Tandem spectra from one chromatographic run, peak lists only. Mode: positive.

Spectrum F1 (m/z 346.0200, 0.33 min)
- above 30% of base peak: 302.0122	284.0027
- 5-30%: 327.9903	285.9818	258.0241	241.9945	214.0378	196.0280	172.9774	115.1165

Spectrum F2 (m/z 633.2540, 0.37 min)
- above 30% of base peak: 633.2520
- 5-30%: 615.2347	333.1443	301.1196	299.1395
- below 5%: 616.2272	429.1658	315.1326	303.1323	255.1142

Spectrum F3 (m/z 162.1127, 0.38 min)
- above 30% of base peak: 120.9607	103.0357	102.0870
- 5-30%: 102.1126	85.0240	60.0839	60.0777	59.0727	58.0647

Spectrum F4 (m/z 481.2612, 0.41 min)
- above 30% of base peak: 316.9195	300.9461	218.9430	136.9404
- 5-30%: 398.9236	382.9510	284.9709	234.9169	202.9687
- below 5%: 444.9109

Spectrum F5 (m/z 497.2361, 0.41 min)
- above 30% of base peak: 497.2340	316.9207	234.9151	218.9434	136.9401
- 5-30%: 398.9212	332.8940	300.9454
- below 5%: 414.8956	202.9703

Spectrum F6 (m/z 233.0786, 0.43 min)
- above 30% of base peak: 233.0782
- 5-30%: 150.9765
- below 5%: 150.9586	136.9431	135.0004

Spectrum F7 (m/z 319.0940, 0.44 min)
- above 30% of base peak: 319.0951	236.9149	220.9417	138.9384	136.9410
- 5-30%: 218.9434
- below 5%: 274.9110	233.0340	137.9405	94.9300

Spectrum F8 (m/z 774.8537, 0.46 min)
- above 30% of base peak: 774.8516	676.8824	594.8734	578.9018	496.8970	316.9223
- 5-30%: 512.8701	414.8961	234.9167	218.9431

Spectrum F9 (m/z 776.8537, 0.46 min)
- above 30% of base peak: 776.8560	716.8082	678.9048	596.8800	594.8751	580.8896	498.8948	318.9174	316.9217	218.9418

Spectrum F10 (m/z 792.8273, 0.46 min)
- above 30% of base peak: 792.8249	732.8029	732.7733	694.8384	612.8433	596.8632	514.8834	498.9085	316.9173	234.9190

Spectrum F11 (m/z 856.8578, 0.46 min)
- above 30% of base peak: 856.8523	758.8845	676.9390	660.8929	578.9027	496.8972	480.9221	398.9151	316.9215
- 5-30%: 660.9116

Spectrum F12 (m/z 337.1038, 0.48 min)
- above 30% of base peak: 337.1088
- 5-30%: 255.0756	254.9774	238.9273	236.9118	140.9374	138.9402	136.9443	94.9299
- below 5%: 178.8728

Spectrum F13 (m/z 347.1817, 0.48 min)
- above 30% of base peak: 285.0145	265.0680	249.0549	166.9506
- 5-30%: 315.1407	182.9667	181.0596	136.9809	136.9396	136.0743

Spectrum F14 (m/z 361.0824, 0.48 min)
- above 30% of base peak: 316.9593	278.9491	274.9114	180.9677	136.9789	136.9401
- 5-30%: 301.0940	279.0678	278.9603	94.9314

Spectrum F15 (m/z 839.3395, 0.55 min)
- above 30% of base peak: 453.1665	425.1354
- 5-30%: 839.3354

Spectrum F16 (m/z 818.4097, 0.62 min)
- above 30% of base peak: 432.2370	415.2104
- 5-30%: 818.4081	404.2052	387.1790	119.0852
- below 5%: 281.1382	135.0800

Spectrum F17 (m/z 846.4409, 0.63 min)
- above 30% of base peak: 432.2357	415.2090
- 5-30%: 846.4379	281.1377	119.0853
- below 5%: 397.1996	295.1169	135.0799

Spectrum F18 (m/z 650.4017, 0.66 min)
- above 30% of base peak: 650.4009	415.2111	219.1736
- 5-30%: 432.2406	119.0844
- below 5%: 456.1729	281.1387	135.0805

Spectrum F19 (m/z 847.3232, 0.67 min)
- above 30% of base peak: 433.2405	432.2368	416.2145	415.2102
- 5-30%: 281.1381	119.0854
- below 5%: 282.1414	135.0801	120.0885

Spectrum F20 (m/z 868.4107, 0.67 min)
- above 30% of base peak: 454.1703	453.1661

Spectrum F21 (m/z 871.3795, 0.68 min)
- above 30% of base peak: 457.1722	456.1691	455.1690	454.1714	453.1658
- below 5%: 437.1926

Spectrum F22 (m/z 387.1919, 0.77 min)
- above 30% of base peak: 387.1950	331.1296	175.0163
- 5-30%: 370.1877	314.1254	275.0651	231.0786
- below 5%: 313.1194	227.0454	83.0529

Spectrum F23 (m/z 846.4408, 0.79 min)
- above 30% of base peak: 432.2362	415.2092
- 5-30%: 846.4380	281.1379	119.0857
- below 5%: 135.0802

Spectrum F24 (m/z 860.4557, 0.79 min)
- above 30% of base peak: 446.2505	429.2254	415.2084
- 5-30%: 860.4504	474.2687	473.2664	432.2378	119.0851
- below 5%: 445.2436	281.1373

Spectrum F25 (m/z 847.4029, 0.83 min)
- above 30% of base peak: 416.2148	415.2108
- 5-30%: 433.2412	432.2371	281.1375	119.0852
- below 5%: 282.1408	135.0793	120.0884

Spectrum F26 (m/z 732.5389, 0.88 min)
- above 30% of base peak: 732.5438
- 5-30%: 715.5220	612.1373	438.1958	437.1863	415.2109	397.2001	291.2225	175.1342
- below 5%: 417.2147

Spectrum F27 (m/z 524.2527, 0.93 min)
- above 30% of base peak: 451.1629
- 5-30%: 524.2521	507.2247	433.1523	395.1004	387.1924	377.0913	331.1304

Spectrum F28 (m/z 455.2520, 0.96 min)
- above 30% of base peak: 455.2536
- 5-30%: 59.0626
- below 5%: 119.0873

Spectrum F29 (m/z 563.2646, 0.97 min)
- above 30% of base peak: 563.2668
- 5-30%: 195.0344	59.0626
- below 5%: 527.0870	521.3215	521.2096	503.3061	503.1298	134.9782	116.9706

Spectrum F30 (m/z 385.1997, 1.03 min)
- above 30% of base peak: 251.1290	133.0646
- 5-30%: 283.1554	265.1425	119.0871
- below 5%: 367.2000	332.2679	293.1042	235.1295	105.0690

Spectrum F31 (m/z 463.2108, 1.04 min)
- above 30% of base peak: 463.2076
- 5-30%: 59.0630
- below 5%: 446.3334	446.2455	445.3351	422.1772	342.9607	227.0277	195.0349	120.0901

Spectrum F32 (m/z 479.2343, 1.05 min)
- above 30% of base peak: 479.2375
- 5-30%: 419.1988	419.1817
- below 5%: 462.2196	443.3359	438.1922	438.1671	437.2090	434.1870	119.0833

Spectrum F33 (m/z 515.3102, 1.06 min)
- above 30% of base peak: 515.3116
- 5-30%: 59.0632
- below 5%: 498.2586	437.2377	321.2412	217.0204	119.0855	101.1134	100.1135

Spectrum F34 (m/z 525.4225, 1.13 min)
- above 30% of base peak: 525.4294	452.1631	396.1045
- 5-30%: 507.3743	467.2900	451.1628	395.1117	378.0907	332.1342	59.0627

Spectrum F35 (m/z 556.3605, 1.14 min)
- above 30% of base peak: 556.3627	521.4155	503.4099
- 5-30%: 539.4297	496.1681	485.4075	467.3839	391.2721	119.0860	100.1152

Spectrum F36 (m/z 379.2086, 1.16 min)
- above 30% of base peak: 362.2549	344.2428	326.2450	326.2237	276.9495	258.9637	258.9429	251.1988	214.9544	149.0232

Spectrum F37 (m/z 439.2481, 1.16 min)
- above 30% of base peak: 239.1457	195.0463	133.0826	119.0856
- 5-30%: 404.3131	402.1310	214.9531	119.0980	59.0620

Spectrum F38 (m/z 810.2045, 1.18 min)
- above 30% of base peak: 810.2023	616.1752
- 5-30%: 397.2009
- below 5%: 557.1619	263.1277

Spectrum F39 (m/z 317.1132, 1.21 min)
- above 30% of base peak: 317.1160	300.2624	282.2513	256.9636
- 5-30%: 274.9691	264.2508	246.2276	196.9524	165.1212	161.1340

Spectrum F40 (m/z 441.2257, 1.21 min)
- above 30% of base peak: 441.2195	424.3340	321.2288	283.1756	195.0348
- 5-30%: 364.1910	133.0885	119.0879	89.0602	59.0620

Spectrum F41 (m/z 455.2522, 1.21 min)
- above 30% of base peak: 455.2537	59.0631
- 5-30%: 401.3293
- below 5%: 395.3477	119.0829

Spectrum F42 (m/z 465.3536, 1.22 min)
- above 30% of base peak: 465.3520	448.3398	448.1770	447.3410	405.1802	405.1594	187.1095
- 5-30%: 159.1195	115.0687	59.0612

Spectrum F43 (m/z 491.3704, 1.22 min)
- above 30% of base peak: 491.3707
- 5-30%: 473.3710	473.3432	308.1655	195.0389
- below 5%: 377.3372

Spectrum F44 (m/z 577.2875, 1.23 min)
- above 30% of base peak: 577.2908
- 5-30%: 560.3983	195.0346	184.0779	59.0626
- below 5%: 560.3735	495.2191	278.2206	265.1514	233.1913

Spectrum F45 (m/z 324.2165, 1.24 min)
- above 30% of base peak: 324.2148	279.1563	279.0974	195.0369	149.0223
- 5-30%: 307.2281	289.2130	205.0766	173.1425	57.0723

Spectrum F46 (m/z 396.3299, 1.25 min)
- above 30% of base peak: 396.3302	379.3031	379.2065	149.0240
- 5-30%: 361.2786	273.2363	261.1449	239.1491	133.0875	89.0621

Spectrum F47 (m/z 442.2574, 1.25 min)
- above 30% of base peak: 397.2001	263.1295
- 5-30%: 442.2590	207.0997	135.0802	133.0643	119.0853
- below 5%: 425.3194	351.1927	129.0565

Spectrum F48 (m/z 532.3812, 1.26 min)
- above 30% of base peak: 515.3640	514.4017	473.2024
- 5-30%: 479.3506	455.2327	403.2332	195.0356	177.1096	133.0880	104.1081

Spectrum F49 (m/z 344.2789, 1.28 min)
- above 30% of base peak: 327.0791
- 5-30%: 327.2209	327.1974	309.2812	309.2490	277.2172	233.0345	185.1304	98.9921	81.0712

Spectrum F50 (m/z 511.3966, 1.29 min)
- above 30% of base peak: 511.3976	494.3820	476.3900	476.3685	458.3664	390.9786
- 5-30%: 440.3669	440.3452	360.3001	59.0682

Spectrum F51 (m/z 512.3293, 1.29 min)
- above 30% of base peak: 512.3329	495.4003	441.3704
- 5-30%: 477.3996	477.3795	459.3792	318.3018	184.0767
- below 5%: 467.3676	327.2000

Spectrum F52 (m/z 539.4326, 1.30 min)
- above 30% of base peak: 539.4332	522.4267	521.4182	504.4162	503.3826	486.3885
- 5-30%: 494.3148	485.3914	467.3904	345.2827

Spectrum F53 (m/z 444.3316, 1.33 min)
- above 30% of base peak: 444.3296	427.3009	427.2124	399.2389	315.1784
- 5-30%: 427.3398	209.1165	165.0867	133.0849	119.0862

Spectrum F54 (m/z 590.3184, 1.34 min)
- above 30% of base peak: 590.3166	531.2474
- below 5%: 573.3927	550.3080	545.3400	415.2169	407.2514	291.2295	146.9828	104.1085

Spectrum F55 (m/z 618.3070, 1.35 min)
- above 30% of base peak: 618.3046
- 5-30%: 558.2847	502.2593	424.3407
- below 5%: 520.3444	499.2112	455.1834	443.1874	319.1944	104.1079

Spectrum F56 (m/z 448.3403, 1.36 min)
- above 30% of base peak: 448.3422	431.1735
- 5-30%: 375.1095	223.0505
- below 5%: 413.1145	335.1711	279.1133	271.2025	215.1429	85.0312

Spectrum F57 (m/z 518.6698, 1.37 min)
- above 30% of base peak: 455.1900	184.0746	104.1084
- 5-30%: 500.3071	483.3634	473.2028	459.2373	319.1881	181.0274	86.0997

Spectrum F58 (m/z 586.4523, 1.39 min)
- above 30% of base peak: 586.4504
- 5-30%: 569.4127	415.2514	133.0872
- below 5%: 371.2222	300.1466	287.2624	221.1391	177.1102	89.0620

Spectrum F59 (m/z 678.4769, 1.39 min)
- above 30% of base peak: 678.4734
- 5-30%: 661.4499	618.3003
- below 5%: 618.1763	558.2841	535.2997	291.2420	291.2267	247.2097	133.0861

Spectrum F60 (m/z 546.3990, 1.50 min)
- above 30% of base peak: 529.3708	184.0729
- 5-30%: 528.3354	403.2346	291.2303
- below 5%: 247.2046	185.0777	133.0851	125.0002	104.1079

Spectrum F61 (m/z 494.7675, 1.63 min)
- above 30% of base peak: 435.1663	379.1039	300.2903	184.0758
- 5-30%: 478.3351	477.3525	477.2216	434.2328	124.9980	104.1051

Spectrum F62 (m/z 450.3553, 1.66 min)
- above 30% of base peak: 450.3575
- 5-30%: 433.2106	433.1438	391.2831
- below 5%: 433.1581	414.3434	387.3345	147.1134	85.0300	81.0711

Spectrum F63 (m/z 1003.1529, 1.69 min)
- above 30% of base peak: 1003.1574
- 5-30%: 992.6674	991.6638	496.3386
- below 5%: 519.3233	518.3210	497.3430	478.3262	184.0740	104.1073

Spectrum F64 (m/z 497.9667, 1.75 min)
- above 30% of base peak: 479.3307	185.0751	184.0730
- 5-30%: 314.2765	124.9997	105.1107	104.1074	86.0976
- below 5%: 480.3345	166.0611

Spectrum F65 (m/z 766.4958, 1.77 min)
- above 30% of base peak: 519.3217	518.3159
- 5-30%: 766.4917	496.3354	478.3362	459.2437
- below 5%: 736.9387	460.2518	459.2625	104.1090

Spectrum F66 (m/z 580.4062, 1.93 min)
- above 30% of base peak: 522.3541
- 5-30%: 580.4052	504.3434	184.0732
- below 5%: 104.1078

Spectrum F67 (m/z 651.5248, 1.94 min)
- above 30% of base peak: 651.5295
- 5-30%: 59.0629
- below 5%: 649.4316	634.3498	633.4526	531.3102	522.3463	511.3627	195.0305	184.0731

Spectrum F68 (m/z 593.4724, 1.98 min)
- above 30% of base peak: 593.4730	575.4695	558.4578	557.4504
- 5-30%: 576.4748	539.4489	533.3455	445.3555	279.2356	277.2150

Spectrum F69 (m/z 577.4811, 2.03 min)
- above 30% of base peak: 577.4771
- 5-30%: 559.4673	532.2765	195.0351	119.0865
- below 5%: 541.4510	521.3452	412.1798	165.1289	120.0912

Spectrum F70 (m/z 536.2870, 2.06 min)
- above 30% of base peak: 435.1664	229.0020
- 5-30%: 519.4014	501.3937	491.2314	379.1059	184.0724	183.0411
- below 5%: 476.2435	165.0311

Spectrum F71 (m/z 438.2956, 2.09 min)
- above 30% of base peak: 438.2946	239.1483
- 5-30%: 421.3524	420.2859	284.2947	266.2826	133.0864	89.0608
- below 5%: 364.2602	177.1110

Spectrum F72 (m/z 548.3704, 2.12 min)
- above 30% of base peak: 548.3669	531.2726	119.0859
- 5-30%: 530.3600	489.2354	411.1802	397.1998	263.1277	184.0730	133.0646

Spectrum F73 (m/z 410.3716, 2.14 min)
- above 30% of base peak: 410.3744	149.0231	59.0632
- 5-30%: 393.2259	279.1584	261.1462	167.0334
- below 5%: 375.2505	115.0750	113.1318

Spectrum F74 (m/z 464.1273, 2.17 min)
- above 30% of base peak: 447.2113	356.0652	355.0658	298.0848	282.0496	281.0508	225.0443	224.0602	223.0639	207.0303

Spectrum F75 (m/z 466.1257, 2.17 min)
- above 30% of base peak: 449.3531	431.3555	431.0757	413.3366	403.3563	358.0636	283.0497	223.0610
- 5-30%: 284.0550	225.0616

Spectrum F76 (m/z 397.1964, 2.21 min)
- above 30% of base peak: 397.2013	119.0864
- 5-30%: 380.3335	380.2181	352.3220	335.2979	296.1998	263.1287	197.1270	149.0234

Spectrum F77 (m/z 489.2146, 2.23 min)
- above 30% of base peak: 489.2142	433.1531	377.0910	321.0288
- 5-30%: 147.0204
- below 5%: 244.9967	241.0623	175.0152

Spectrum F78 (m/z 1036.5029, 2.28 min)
- above 30% of base peak: 1036.5066	548.2977	531.2719
- 5-30%: 397.1998
- below 5%: 506.3574	411.1825	307.1174	119.0858

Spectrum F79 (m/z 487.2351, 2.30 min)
- above 30% of base peak: 487.2342
- 5-30%: 445.0177	427.0184	281.0679	235.1089	217.0990
- below 5%: 444.2427	430.1013	341.2981	151.0513

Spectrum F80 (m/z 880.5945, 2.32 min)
- above 30% of base peak: 548.2991	531.2706
- 5-30%: 880.6040	820.5516	397.1979	350.3287
- below 5%: 623.3365	333.3016	151.0959	119.0869

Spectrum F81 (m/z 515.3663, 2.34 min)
- above 30% of base peak: 515.3704
- 5-30%: 455.1848	434.4085	291.1860	273.1902	273.1803	265.1758	247.1618
- below 5%: 498.4382	319.2229

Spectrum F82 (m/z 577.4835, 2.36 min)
- above 30% of base peak: 577.4808	532.2757
- 5-30%: 559.4705	541.4602	398.2037	263.1296	120.0890	119.0848
- below 5%: 391.3523	375.3600

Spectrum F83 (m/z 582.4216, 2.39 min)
- above 30% of base peak: 524.3685	184.0731
- 5-30%: 582.4274
- below 5%: 565.4460	547.4630	506.3659

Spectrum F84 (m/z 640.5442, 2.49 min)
- above 30% of base peak: 640.5507	543.3475
- 5-30%: 623.2844	623.2504	595.4960	580.2928	577.4825	543.8495	525.3720	279.2332

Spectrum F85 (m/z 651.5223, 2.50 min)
- above 30% of base peak: 651.5259	184.0738
- 5-30%: 371.1735	185.0766	59.0622
- below 5%: 593.4592	524.2173	457.3261	369.1497	195.0333

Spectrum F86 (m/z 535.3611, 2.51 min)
- above 30% of base peak: 535.3552	524.3690
- 5-30%: 526.3425	506.3547	487.2757	184.0739	104.1084
- below 5%: 490.3236	240.1015	195.0555

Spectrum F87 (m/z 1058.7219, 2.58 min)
- above 30% of base peak: 1058.7147
- 5-30%: 1047.7302	546.3493	524.3658
- below 5%: 562.3205	547.3590	526.3793	525.3693	506.3574	482.3187

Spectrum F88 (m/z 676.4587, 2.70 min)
- above 30% of base peak: 676.4531	616.1752
- 5-30%: 581.2378	525.1819	184.0731
- below 5%: 638.3159	637.2969	469.1140	393.0792	337.0247

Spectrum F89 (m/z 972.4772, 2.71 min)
- above 30% of base peak: 637.3041
- 5-30%: 972.4804	654.3309	581.2425

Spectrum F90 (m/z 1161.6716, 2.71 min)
- above 30% of base peak: 525.3732	524.3705
- 5-30%: 1161.6794	637.3045
- below 5%: 659.2918	581.2471	507.3675

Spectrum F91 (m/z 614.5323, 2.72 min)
- above 30% of base peak: 597.5038	579.4944	561.4843	317.2680	299.2585	281.2481	263.2382
- 5-30%: 614.5333	279.2313	245.2275

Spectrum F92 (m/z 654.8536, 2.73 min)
- above 30% of base peak: 638.3094	637.3024	581.2409
- 5-30%: 582.2466	525.1798	393.0863	337.0240
- below 5%: 526.1808	469.1165

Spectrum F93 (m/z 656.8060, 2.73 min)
- above 30% of base peak: 639.3094	583.2471
- 5-30%: 656.8080	637.3029	582.2458	581.2405	527.1850
- below 5%: 640.3140	638.3073	526.1822

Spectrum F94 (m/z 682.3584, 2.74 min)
- above 30% of base peak: 682.3613
- 5-30%: 637.3026	581.2397
- below 5%: 525.1751	393.0843

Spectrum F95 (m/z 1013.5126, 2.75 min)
- above 30% of base peak: 974.9287	736.4049	637.3007
- 5-30%: 1013.5085	695.3497	659.2842	654.3357	581.2424	377.3230	376.3214

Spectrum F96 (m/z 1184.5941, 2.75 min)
- above 30% of base peak: 1184.5980	531.2730
- 5-30%: 637.3032	548.2964
- below 5%: 654.3280	411.1780	397.2004	119.0857

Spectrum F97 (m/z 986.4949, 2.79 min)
- above 30% of base peak: 986.4971	682.3596	637.3030
- 5-30%: 792.1855	656.3362	655.3383	654.3309	639.3110	638.3052	581.2436

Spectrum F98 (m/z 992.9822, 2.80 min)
- above 30% of base peak: 695.3591	637.3038
- 5-30%: 992.9957	662.2953	660.2931	654.3268	581.2518
- below 5%: 661.2993	659.2718	581.2211

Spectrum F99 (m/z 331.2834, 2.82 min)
- above 30% of base peak: 331.2852	314.1488	313.2721	91.0555
- 5-30%: 246.2293	239.2335	206.0902	150.0243	149.0214	92.0591

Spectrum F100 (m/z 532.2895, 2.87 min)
- above 30% of base peak: 120.0893	119.0861
- 5-30%: 412.1830	398.2041	397.2018	307.1181	264.1317	263.1275	134.0683	133.0648

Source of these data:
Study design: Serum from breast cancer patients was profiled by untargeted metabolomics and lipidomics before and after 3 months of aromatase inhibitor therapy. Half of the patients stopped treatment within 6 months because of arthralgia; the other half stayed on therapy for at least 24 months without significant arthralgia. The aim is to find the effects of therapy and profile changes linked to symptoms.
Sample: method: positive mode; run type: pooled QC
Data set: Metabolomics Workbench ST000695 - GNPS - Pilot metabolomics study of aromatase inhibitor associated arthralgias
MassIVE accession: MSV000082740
